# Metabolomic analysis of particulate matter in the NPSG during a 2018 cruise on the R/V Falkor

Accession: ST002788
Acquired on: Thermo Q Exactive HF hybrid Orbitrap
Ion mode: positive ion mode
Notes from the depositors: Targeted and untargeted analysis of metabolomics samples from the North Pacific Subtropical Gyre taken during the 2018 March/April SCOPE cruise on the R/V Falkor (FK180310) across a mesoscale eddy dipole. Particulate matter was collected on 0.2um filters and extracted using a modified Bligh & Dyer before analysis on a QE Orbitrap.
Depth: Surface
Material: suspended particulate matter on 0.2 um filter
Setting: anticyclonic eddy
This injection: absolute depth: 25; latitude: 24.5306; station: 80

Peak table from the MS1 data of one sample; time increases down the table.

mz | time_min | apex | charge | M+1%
815.744 | 20.69 | 1.1e5 | - | -
88.113 | 20.69 | 1.0e5 | - | -
360.896 | 20.69 | 1.0e5 | - | -
224.912 | 20.71 | 3.0e5 | - | -
227.288 | 20.71 | 1.8e5 | - | -
700.765 | 20.71 | 1.3e5 | - | -
874.304 | 20.71 | 1.1e5 | - | -
542.319 | 20.71 | 1.0e5 | - | -
834.285 | 20.71 | 9.8e4 | - | -
293.136 | 20.71 | 9.4e4 | - | -
506.875 | 20.71 | 8.7e4 | - | -
692.784 | 20.72 | 3.1e5 | - | -
374.892 | 20.72 | 2.1e5 | - | -
768.778 | 20.72 | 1.3e5 | - | -
181.170 | 20.74 | 1.3e5 | - | -
350.899 | 20.74 | 1.1e5 | - | -
398.847 | 20.74 | 1.1e5 | - | -
210.943 | 20.74 | 1.0e5 | - | -
124.076 | 20.75 | 1.5e5 | - | -
357.859 | 20.75 | 1.2e5 | - | -
780.714 | 20.75 | 1.2e5 | - | -
608.776 | 20.77 | 2.1e5 | - | -
750.302 | 20.77 | 1.0e5 | - | -
608.801 | 20.78 | 3.3e5 | - | -
736.748 | 20.78 | 2.1e5 | - | -
878.785 | 20.78 | 1.8e5 | - | -
757.788 | 20.78 | 1.5e5 | - | -
798.749 | 20.78 | 1.3e5 | - | -
567.842 | 20.78 | 1.2e5 | - | -
544.855 | 20.78 | 1.1e5 | - | -
73.077 | 20.78 | 1.1e5 | - | -
336.872 | 20.78 | 1.0e5 | - | -
142.051 | 20.78 | 1.0e5 | - | -
809.300 | 20.78 | 9.1e4 | - | -
111.040 | 20.80 | 2.9e5 | - | -
652.761 | 20.80 | 2.9e5 | - | -
895.783 | 20.80 | 2.3e5 | - | -
93.022 | 20.80 | 1.6e5 | - | -
733.806 | 20.80 | 1.3e5 | - | -
719.302 | 20.80 | 1.1e5 | - | -
100.112 | 20.80 | 9.7e4 | - | -
620.824 | 20.81 | 2.1e5 | - | -
776.764 | 20.81 | 1.2e5 | - | -
662.815 | 20.83 | 2.2e5 | - | -
611.803 | 20.83 | 1.6e5 | - | -
186.918 | 20.83 | 1.5e5 | - | -
677.775 | 20.83 | 1.4e5 | - | -
594.833 | 20.83 | 1.4e5 | - | -
586.784 | 20.84 | 2.6e5 | - | -
160.901 | 20.84 | 2.0e5 | - | -
448.864 | 20.84 | 1.5e5 | - | -
251.895 | 20.84 | 1.4e5 | - | -
196.941 | 20.84 | 1.1e5 | - | -
861.780 | 20.85 | 3.5e5 | - | -
841.771 | 20.85 | 2.8e5 | - | -
630.783 | 20.85 | 2.6e5 | - | -
458.875 | 20.85 | 2.4e5 | - | -
613.339 | 20.85 | 2.0e5 | - | -
129.031 | 20.85 | 1.7e5 | - | -
315.937 | 20.85 | 1.4e5 | - | -
547.832 | 20.85 | 1.0e5 | - | -
580.367 | 20.85 | 9.3e4 | - | -
713.825 | 20.87 | 2.9e5 | - | -
788.790 | 20.87 | 2.8e5 | - | -
799.780 | 20.87 | 2.1e5 | - | -
714.767 | 20.87 | 2.1e5 | - | -
666.320 | 20.87 | 1.6e5 | - | -
147.998 | 20.87 | 1.4e5 | - | -
149.023 | 20.87 | 1.2e5 | - | -
809.800 | 20.87 | 1.0e5 | - | -
235.851 | 20.87 | 9.8e4 | - | -
360.897 | 20.87 | 9.5e4 | - | -
142.967 | 20.87 | 9.1e4 | - | -
629.843 | 20.90 | 2.0e5 | - | -
886.763 | 20.90 | 1.4e5 | - | -
837.729 | 20.91 | 1.2e5 | - | -
524.821 | 20.93 | 3.8e5 | - | -
103.051 | 20.93 | 2.7e5 | - | -
872.771 | 20.93 | 2.7e5 | - | -
773.754 | 20.93 | 2.0e5 | - | -
436.841 | 20.93 | 2.0e5 | - | -
128.576 | 20.94 | 3.8e5 | - | -
129.333 | 20.94 | 3.6e5 | - | -
74.061 | 20.94 | 1.8e5 | - | -
737.780 | 20.94 | 1.7e5 | - | -
820.729 | 20.94 | 1.7e5 | - | -
792.294 | 20.94 | 1.5e5 | - | -
758.725 | 20.94 | 1.4e5 | - | -
276.941 | 20.94 | 9.8e4 | - | -
640.834 | 20.96 | 3.6e5 | - | -
782.738 | 20.96 | 1.8e5 | - | -
194.118 | 20.96 | 1.5e5 | - | -
624.330 | 20.96 | 1.5e5 | - | -
315.906 | 20.96 | 1.5e5 | - | -
420.882 | 20.96 | 1.2e5 | - | -
684.798 | 20.96 | 1.2e5 | - | -
865.786 | 20.96 | 1.0e5 | - | -
190.954 | 20.97 | 1.5e5 | - | -
180.044 | 20.97 | 1.4e5 | - | -
805.759 | 20.97 | 1.2e5 | - | -
699.797 | 20.99 | 2.5e5 | - | -
454.843 | 20.99 | 1.6e5 | - | -
757.789 | 20.99 | 1.2e5 | - | -
611.804 | 20.99 | 1.1e5 | - | -
209.942 | 21.00 | 1.3e5 | - | -
275.940 | 21.02 | 2.1e5 | - | -
598.843 | 21.02 | 1.9e5 | - | -
798.749 | 21.02 | 1.4e5 | - | -
845.276 | 21.02 | 1.3e5 | - | -
443.904 | 21.05 | 2.6e5 | - | -
290.910 | 21.05 | 1.5e5 | - | -
291.887 | 21.05 | 1.1e5 | - | -
673.805 | 21.06 | 2.5e5 | - | -
227.284 | 21.06 | 2.2e5 | - | -
128.877 | 21.06 | 1.2e5 | - | -
851.291 | 21.06 | 1.1e5 | - | -
657.303 | 21.06 | 8.8e4 | - | -
830.779 | 21.08 | 2.8e5 | - | -
128.845 | 21.08 | 1.9e5 | - | -
740.817 | 21.08 | 1.8e5 | - | -
237.110 | 21.08 | 1.5e5 | - | -
708.811 | 21.08 | 1.1e5 | - | -
754.784 | 21.11 | 3.0e5 | - | -
602.848 | 21.11 | 1.9e5 | - | -
248.931 | 21.11 | 1.8e5 | - | -
805.758 | 21.11 | 1.6e5 | - | -
846.748 | 21.11 | 1.4e5 | - | -
582.338 | 21.11 | 1.3e5 | - | -
755.816 | 21.12 | 2.7e5 | - | -
781.804 | 21.12 | 2.6e5 | - | -
797.807 | 21.12 | 2.6e5 | - | -
684.798 | 21.12 | 1.5e5 | - | -
316.921 | 21.12 | 1.3e5 | - | -
235.850 | 21.12 | 1.3e5 | - | -
612.869 | 21.13 | 3.8e5 | - | -
572.851 | 21.13 | 3.4e5 | - | -
604.317 | 21.13 | 2.3e5 | - | -
662.816 | 21.13 | 1.8e5 | - | -
841.771 | 21.13 | 1.6e5 | - | -
753.744 | 21.13 | 1.6e5 | - | -
877.748 | 21.13 | 1.5e5 | - | -
765.741 | 21.13 | 1.5e5 | - | -
254.913 | 21.13 | 1.4e5 | - | -
622.794 | 21.13 | 1.1e5 | - | -
60.056 | 21.13 | 8.9e4 | - | -
625.800 | 21.15 | 3.7e5 | - | -
823.294 | 21.15 | 3.1e5 | 2 | 136
613.839 | 21.15 | 1.8e5 | - | -
594.832 | 21.15 | 1.8e5 | - | -
838.767 | 21.15 | 1.6e5 | - | -
750.804 | 21.15 | 1.2e5 | - | -
129.333 | 21.16 | 3.6e5 | - | -
802.818 | 21.16 | 3.0e5 | - | -
591.358 | 21.18 | 2.5e5 | - | -
129.062 | 21.18 | 2.0e5 | - | -
359.894 | 21.18 | 1.3e5 | - | -
294.952 | 21.18 | 1.3e5 | - | -
854.795 | 21.19 | 3.4e5 | - | -
750.303 | 21.19 | 2.7e5 | - | -
671.835 | 21.19 | 2.4e5 | - | -
803.285 | 21.19 | 1.9e5 | - | -
99.056 | 21.19 | 9.0e4 | - | -
865.286 | 21.22 | 3.3e5 | - | -
537.874 | 21.22 | 2.3e5 | - | -
839.799 | 21.22 | 2.2e5 | - | -
542.319 | 21.22 | 1.7e5 | - | -
810.772 | 21.22 | 1.4e5 | - | -
360.897 | 21.22 | 1.4e5 | - | -
602.348 | 21.24 | 2.8e5 | - | -
613.339 | 21.24 | 2.1e5 | - | -
360.922 | 21.24 | 1.9e5 | - | -
73.077 | 21.24 | 1.7e5 | - | -
64.987 | 21.24 | 1.7e5 | - | -
646.311 | 21.24 | 1.6e5 | - | -
106.046 | 21.24 | 1.4e5 | - | -
359.922 | 21.25 | 2.9e5 | - | -
704.807 | 21.25 | 2.5e5 | - | -
837.729 | 21.25 | 2.4e5 | - | -
689.774 | 21.25 | 2.0e5 | - | -
82.014 | 21.25 | 1.8e5 | - | -
532.834 | 21.25 | 1.6e5 | - | -
841.770 | 21.25 | 1.4e5 | - | -
82.538 | 21.27 | 3.1e5 | - | -
659.778 | 21.27 | 2.6e5 | - | -
128.846 | 21.27 | 2.4e5 | - | -
688.304 | 21.27 | 1.5e5 | - | -
677.311 | 21.27 | 1.5e5 | - | -
497.855 | 21.28 | 3.5e5 | - | -
746.798 | 21.28 | 2.9e5 | - | -
213.939 | 21.28 | 2.6e5 | - | -
227.288 | 21.28 | 2.3e5 | - | -
644.840 | 21.28 | 2.2e5 | - | -
678.816 | 21.28 | 2.1e5 | - | -
510.852 | 21.28 | 2.0e5 | - | -
835.757 | 21.30 | 3.6e5 | - | -
863.815 | 21.30 | 2.9e5 | - | -
708.312 | 21.30 | 2.8e5 | 2 | 69
186.957 | 21.30 | 2.2e5 | - | -
662.816 | 21.30 | 2.0e5 | - | -
315.906 | 21.30 | 1.6e5 | - | -
715.798 | 21.30 | 1.5e5 | - | -
761.294 | 21.30 | 1.5e5 | - | -
815.747 | 21.31 | 3.4e5 | - | -
666.821 | 21.31 | 2.0e5 | - | -
136.950 | 21.31 | 1.6e5 | - | -
700.765 | 21.33 | 2.7e5 | - | -
622.358 | 21.33 | 2.6e5 | 2 | 79
731.763 | 21.33 | 2.4e5 | - | -
514.834 | 21.33 | 2.1e5 | - | -
865.785 | 21.33 | 1.8e5 | - | -
593.329 | 21.33 | 1.5e5 | - | -
848.719 | 21.34 | 2.5e5 | - | -
196.941 | 21.34 | 2.2e5 | - | -
750.802 | 21.34 | 2.0e5 | - | -
870.702 | 21.35 | 2.9e5 | - | -
253.962 | 21.35 | 2.6e5 | - | -
711.757 | 21.35 | 2.5e5 | - | -
792.295 | 21.35 | 2.4e5 | - | -
506.874 | 21.35 | 2.3e5 | - | -
845.277 | 21.35 | 1.5e5 | - | -
578.832 | 21.35 | 1.3e5 | - | -
572.808 | 21.37 | 3.2e5 | - | -
728.822 | 21.37 | 3.0e5 | - | -
532.834 | 21.37 | 1.5e5 | - | -
830.780 | 21.38 | 2.7e5 | - | -
666.321 | 21.38 | 2.7e5 | - | -
102.975 | 21.38 | 2.5e5 | - | -
721.777 | 21.38 | 2.0e5 | - | -
613.339 | 21.40 | 1.9e5 | - | -
129.031 | 21.40 | 1.9e5 | - | -
128.877 | 21.40 | 1.4e5 | - | -
604.320 | 21.40 | 1.3e5 | - | -
488.842 | 21.41 | 3.8e5 | - | -
790.823 | 21.41 | 2.7e5 | - | -
413.861 | 21.41 | 1.9e5 | - | -
719.304 | 21.41 | 1.9e5 | - | -
620.824 | 21.41 | 1.7e5 | - | -
386.887 | 21.41 | 1.7e5 | - | -
582.339 | 21.41 | 1.6e5 | - | -
94.546 | 21.43 | 3.7e5 | - | -
519.837 | 21.43 | 3.6e5 | - | -
895.785 | 21.43 | 2.9e5 | - | -
435.855 | 21.43 | 2.3e5 | - | -
730.293 | 21.43 | 1.8e5 | - | -
124.044 | 21.43 | 1.3e5 | - | -
130.134 | 21.46 | 3.7e5 | - | -
866.758 | 21.46 | 3.6e5 | - | -
517.865 | 21.46 | 2.7e5 | - | -
423.880 | 21.46 | 2.4e5 | - | -
537.874 | 21.46 | 2.3e5 | - | -
171.099 | 21.46 | 2.1e5 | - | -
438.864 | 21.46 | 1.9e5 | - | -
128.846 | 21.46 | 1.8e5 | - | -
65.013 | 21.46 | 1.5e5 | - | -
122.547 | 21.47 | 1.9e5 | - | -
316.921 | 21.47 | 1.2e5 | - | -
190.954 | 21.47 | 1.0e5 | - | -
124.004 | 21.47 | 8.7e4 | - | -
157.084 | 21.49 | 3.8e5 | - | -
357.908 | 21.49 | 3.2e5 | - | -
145.980 | 21.49 | 3.1e5 | - | -
706.841 | 21.49 | 3.0e5 | - | -
127.970 | 21.49 | 2.4e5 | - | -
401.899 | 21.49 | 1.8e5 | - | -
598.843 | 21.49 | 1.8e5 | - | -
799.782 | 21.49 | 1.6e5 | - | -
272.970 | 21.49 | 1.3e5 | - | -
123.007 | 21.49 | 1.1e5 | - | -
